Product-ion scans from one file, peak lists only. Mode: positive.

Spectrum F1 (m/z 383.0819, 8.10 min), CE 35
strong (>30%): 340.1061 355.0985
medium (5-30%): 295.0894 296.0926 296.1141 312.1122 312.1359 313.1079 313.1326 330.1473 331.1173 331.1442 338.1171 355.0705 356.1005 356.1278 357.1254
weak (<5%): 207.0678 314.1351 324.0392 330.1216 338.0906

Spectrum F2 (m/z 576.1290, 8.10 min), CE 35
strong (>30%): 397.0167
weak (<5%): 397.9670 397.9804

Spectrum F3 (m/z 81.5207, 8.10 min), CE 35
strong (>30%): 70.0137
medium (5-30%): 56.9656 61.0083

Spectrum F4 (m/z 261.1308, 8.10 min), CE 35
strong (>30%): 191.9622 216.1129 220.0279 228.0163 244.0312
medium (5-30%): 136.0754 159.9900 175.9674 188.1180 202.9670 217.1166 233.1283 234.0089 237.0267 238.0279 238.0392 242.1024 242.9959 243.1015 243.1144 243.9895 244.0954

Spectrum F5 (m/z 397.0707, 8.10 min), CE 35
strong (>30%): 236.0138 327.0874 353.0650
medium (5-30%): 192.0263 218.0043 218.0177 254.0236 309.0780
weak (<5%): 237.0326 340.0341 345.1242 371.1046

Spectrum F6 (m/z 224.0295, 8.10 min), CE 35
strong (>30%): 149.0233 180.0395
medium (5-30%): 105.0699 114.0662 121.0284 133.0647 149.0597 150.0913 166.0778 169.0886 177.1022 178.0499 178.0863 178.0974 181.0429 205.0859 206.0448 206.0812 206.1019 206.1175 208.0969 224.0289

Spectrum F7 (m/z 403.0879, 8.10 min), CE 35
strong (>30%): 383.0951
medium (5-30%): 346.0776 383.0632 383.1201 384.0667 384.0983
weak (<5%): 225.0379 228.0321 322.0173 322.0417 323.0419 346.0505 377.0774 377.1088 385.0591 385.0906

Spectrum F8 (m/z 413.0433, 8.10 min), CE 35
strong (>30%): 325.0488
medium (5-30%): 310.0494
weak (<5%): 252.0020 326.0514 328.0357 329.0639 340.0351 370.0691 395.0134

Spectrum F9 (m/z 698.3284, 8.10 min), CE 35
strong (>30%): 434.2172
medium (5-30%): 435.2204 600.1281 601.1301 618.0410
weak (<5%): 484.9888 567.1763 578.1461 619.0441 650.0977

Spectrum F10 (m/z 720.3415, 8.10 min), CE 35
strong (>30%): 635.2883 635.7894
medium (5-30%): 622.0977 623.0954 626.2831 626.7819 636.2905 703.0451
weak (<5%): 473.9760 538.2616 547.2699 556.2719 617.2954 621.0949 676.0686 677.0719 702.0562 711.3354

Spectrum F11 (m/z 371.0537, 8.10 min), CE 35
strong (>30%): 221.0133 221.0270 235.9910 236.0062 270.0310 270.0497 325.0335 325.0573 326.0524 326.0766 328.0515 343.0850
medium (5-30%): 193.0534 194.0569 195.0571 219.9953 254.0009 254.0176 325.0724 326.0381 328.0769 353.0544

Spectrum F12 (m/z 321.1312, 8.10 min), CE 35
strong (>30%): 233.0697 277.0484 277.0959
medium (5-30%): 189.0435 207.0541 251.0803 254.9646 259.0857 272.9754 278.0518 278.0996 293.0427 295.0587 303.0656 303.9964
weak (<5%): 156.9906 203.0338 249.0532 262.1346 275.0476 293.0588 303.1110

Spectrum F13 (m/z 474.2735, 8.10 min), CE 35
strong (>30%): 175.0787 192.1053
medium (5-30%): 193.1088 259.0755 274.0400 283.1752 431.1488
weak (<5%): 176.0820 277.0859 298.1071 299.1375 321.0758 342.0273 415.9975 417.0509 430.1187 457.1279

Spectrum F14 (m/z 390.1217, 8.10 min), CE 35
strong (>30%): 310.1512
medium (5-30%): 251.0980 252.1013 331.0331
weak (<5%): 252.0846 332.0620

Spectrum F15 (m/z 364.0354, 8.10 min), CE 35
strong (>30%): 274.0399
medium (5-30%): 275.0429
weak (<5%): 259.0754 319.1077 321.0757

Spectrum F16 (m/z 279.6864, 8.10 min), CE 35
strong (>30%): 206.1581
weak (<5%): 120.0835 158.9902 197.1407 197.1525 207.1483 207.1613 250.1411 250.1579 251.0570

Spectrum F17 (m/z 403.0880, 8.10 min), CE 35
strong (>30%): 383.0636
medium (5-30%): 224.0348 322.0418 346.0507 346.0776 384.0983 385.0904
weak (<5%): 162.0579 225.0380 228.0178 228.0322 236.0288 322.0177 323.0171 323.0421 332.1083 377.1088 384.0668 385.0592

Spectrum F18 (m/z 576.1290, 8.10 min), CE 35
strong (>30%): 397.0288

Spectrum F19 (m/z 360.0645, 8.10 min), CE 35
strong (>30%): 275.0478 293.0583 316.0743 337.0481
medium (5-30%): 183.1128 185.0210 185.0809 223.0939 234.0214 238.0533 255.1226 259.0755 268.0273 276.0509 277.0861 294.0614 311.0512 313.0678 314.1963 319.0378 320.0560 338.0515

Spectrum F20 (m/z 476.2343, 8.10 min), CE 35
strong (>30%): 283.1750
medium (5-30%): 259.0753 284.1784 321.0757 325.0472 343.0575 415.9968 441.1963 459.2066
weak (<5%): 192.1053 272.0443 274.0397 277.0856 300.1226 303.0653 336.0400 339.0860 357.0492 378.0857 442.1999 459.0800 459.2795

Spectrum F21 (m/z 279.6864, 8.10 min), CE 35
strong (>30%): 206.1458
medium (5-30%): 120.0835 158.9903 183.1544
weak (<5%): 197.1408 197.1526 207.1484 207.1614 249.0249 249.0415 250.1413 250.1579 251.0571 255.9610 255.9810

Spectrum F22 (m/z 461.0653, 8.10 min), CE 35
strong (>30%): 401.0325 416.9789
medium (5-30%): 259.0753 274.0398 277.0859 324.9163 326.1177 332.9101 344.1280 376.1334 377.1171 395.1279 402.0357 415.9470 419.0430 442.9582 443.9408 453.0753
weak (<5%): 321.0757 375.9526 417.1097 417.9830

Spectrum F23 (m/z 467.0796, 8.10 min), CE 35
strong (>30%): 306.0410 347.0663
medium (5-30%): 158.9816 176.9927 288.0296 289.0327 303.0522 303.0741 307.0442 348.0695 365.0483 365.0781 379.0457 379.0766 381.0562 407.0731
weak (<5%): 245.0409 321.0856 348.0422 407.0383 424.0974 424.1333

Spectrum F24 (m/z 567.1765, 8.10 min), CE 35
strong (>30%): 259.0754 344.1281 479.1965 523.1863
medium (5-30%): 277.0860 345.1315 377.1173 395.1278 431.1237 461.1860 462.1692 480.2002 505.1758 524.1893 549.1655 550.1483
weak (<5%): 260.0789 327.1016 345.1114 378.1207 435.1207 463.1732

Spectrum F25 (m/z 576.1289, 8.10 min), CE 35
strong (>30%): 396.9982
weak (<5%): 397.9304 397.9791

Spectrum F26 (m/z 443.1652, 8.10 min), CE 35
strong (>30%): 251.0925 251.1091 338.0323 338.0582 429.1460 429.6851 434.1380 434.1759 434.6764 435.1769 435.2149
medium (5-30%): 136.0777 233.1010 281.9932 320.1816 380.1209 392.6824 420.1413 420.1779 420.6747 425.6637 429.1838

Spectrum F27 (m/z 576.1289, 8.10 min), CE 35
strong (>30%): 397.0106
medium (5-30%): 397.9015

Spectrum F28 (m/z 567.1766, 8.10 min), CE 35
strong (>30%): 259.0754 344.1281 479.1966 523.1863
medium (5-30%): 277.0861 327.1016 345.1314 377.1173 395.1278 431.1237 461.1860 462.1692 480.2002 505.1757 524.1895 549.1654 550.1485
weak (<5%): 260.0790 378.1207 435.1212 463.1733 551.1525

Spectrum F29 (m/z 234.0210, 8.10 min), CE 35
strong (>30%): 234.0211
medium (5-30%): 144.0807 216.0105
weak (<5%): 91.0543 133.0760 152.0706 153.0738 164.9996 174.1488 187.1229 189.9949 193.0033 203.0112 204.0087 206.0267 206.9977 208.0053 210.9688 216.0657 216.1019 216.1130 216.1593

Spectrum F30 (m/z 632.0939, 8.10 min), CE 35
strong (>30%): 378.0507 456.0611 614.0821
medium (5-30%): 274.0399 360.0402 379.0536 391.0585 422.0405 440.0664 457.0666 470.9242 488.9343 498.0707 499.0798 502.0685 573.0798 589.0127 611.1405 615.0875
weak (<5%): 412.0710 503.0652 530.9826
